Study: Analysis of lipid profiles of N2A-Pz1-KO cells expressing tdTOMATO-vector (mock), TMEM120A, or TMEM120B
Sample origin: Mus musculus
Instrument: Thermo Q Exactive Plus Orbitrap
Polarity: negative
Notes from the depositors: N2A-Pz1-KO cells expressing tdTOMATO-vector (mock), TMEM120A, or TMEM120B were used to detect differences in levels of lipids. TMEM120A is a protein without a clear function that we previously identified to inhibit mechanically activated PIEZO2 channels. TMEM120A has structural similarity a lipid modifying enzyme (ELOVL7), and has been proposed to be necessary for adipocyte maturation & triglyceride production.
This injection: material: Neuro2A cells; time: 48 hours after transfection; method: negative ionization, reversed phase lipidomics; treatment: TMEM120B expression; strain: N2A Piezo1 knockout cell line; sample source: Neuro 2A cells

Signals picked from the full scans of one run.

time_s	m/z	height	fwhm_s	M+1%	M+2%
547	708.350	6.9e4	6	-	-
547	300.226	1.4e5	13	-	-
547	766.355	7.3e4	10	-	-
548	306.045	8.0e4	36	-	-
548	405.247	5.2e4	11	-	-
548	660.349	2.2e5	8	-	-
548	223.006	7.4e4	4	-	-
548	742.353	6.8e4	11	-	-
548	252.998	6.5e4	13	-	-
549	459.251	3.2e5	18	-	-
549	442.295	2.1e5	11	32	-
549	625.326	2.1e5	17	-	-
549	604.352	1.8e5	9	26	-
549	517.254	1.8e5	13	-	-
549	684.351	1.8e5	8	36	-
549	237.038	5.6e4	7	-	-
549	471.262	4.8e4	10	-	-
549	351.221	3.0e5	11	-	-
549	470.254	6.5e4	11	-	-
550	741.383	6.7e4	10	-	-
550	688.285	1.0e5	19	49	-
550	800.357	6.8e4	4	-	-
550	208.991	5.9e4	4	-	-
551	216.038	1.3e5	46	-	-
551	250.153	1.1e5	10	-	-
551	460.255	9.5e4	18	-	-
551	538.351	1.8e5	13	-	-
551	1019.613	1.6e5	9	-	-
551	705.324	1.3e5	7	31	-
551	599.257	5.5e4	8	-	-
551	232.049	5.3e4	8	-	-
551	485.368	5.1e4	10	-	-
552	299.259	3.9e5	34	-	-
552	460.400	1.0e5	8	-	-
552	1043.613	7.5e4	7	-	-
552	352.224	7.2e4	3	-	-
552	518.257	7.2e4	9	-	-
552	240.059	5.2e4	11	-	-
552	484.304	5.1e4	13	-	-
552	1048.550	5.1e4	4	-	-
552	640.284	1.8e5	11	-	-
552	353.215	7.1e4	12	-	-
552	544.285	5.1e4	12	-	-
552	467.244	5.0e4	13	-	-
552	1021.620	4.9e4	4	-	-
553	239.060	3.5e5	9	8	-
553	1025.566	2.0e5	7	-	-
553	330.265	1.7e5	12	-	-
553	242.176	1.0e5	40	-	-
553	223.028	7.9e4	9	-	-
553	937.542	6.6e4	6	-	-
553	549.036	6.5e4	9	-	-
553	534.262	6.3e4	13	-	-
553	396.250	6.0e4	12	-	-
553	490.294	5.5e4	10	-	-
553	539.354	5.2e4	16	-	-
553	343.266	5.0e4	11	-	-
553	508.304	4.9e4	9	-	-
553	497.288	4.9e4	10	-	-
553	664.284	3.4e5	19	39	-
553	300.262	9.0e4	17	-	-
553	585.255	8.8e4	9	33	-
553	499.923	6.4e4	6	-	-
553	1044.616	5.5e4	9	-	-
553	638.355	5.5e4	4	-	-
553	528.309	5.4e4	13	-	-
553	598.255	5.2e4	10	-	-
554	1023.548	1.3e5	8	-	-
554	1020.616	9.8e4	7	-	-
554	828.292	5.2e4	20	-	-
554	611.320	2.3e5	9	33	-
554	549.302	1.2e5	11	-	-
554	953.568	1.1e5	10	54	-
554	936.539	8.8e4	6	-	-
554	975.549	6.5e4	4	-	-
555	321.210	3.4e5	11	-	-
555	484.364	1.3e5	13	-	-
555	746.288	1.1e5	19	-	-
555	281.212	8.9e4	13	-	-
555	641.287	8.4e4	7	-	-
555	527.286	7.7e4	8	-	-
555	1047.547	6.8e4	10	-	-
555	388.307	6.1e4	11	-	-
555	561.256	5.5e4	10	-	-
555	331.268	5.4e4	8	-	-
555	395.247	2.6e5	10	-	-
555	439.273	2.2e5	9	-	-
555	483.300	1.2e5	10	-	-
555	1026.569	1.1e5	9	-	-
555	571.351	6.4e4	7	-	-
556	514.293	8.0e4	11	-	-
556	1024.551	6.9e4	8	-	-
556	201.077	5.2e4	5	-	-
556	713.353	2.2e5	9	33	-
556	535.304	1.7e5	16	-	-
556	999.549	1.1e5	9	95	-
557	205.160	2.7e5	9	18	-
557	417.241	1.1e5	10	30	-
557	322.214	6.5e4	10	-	-
557	599.257	5.9e4	4	-	-
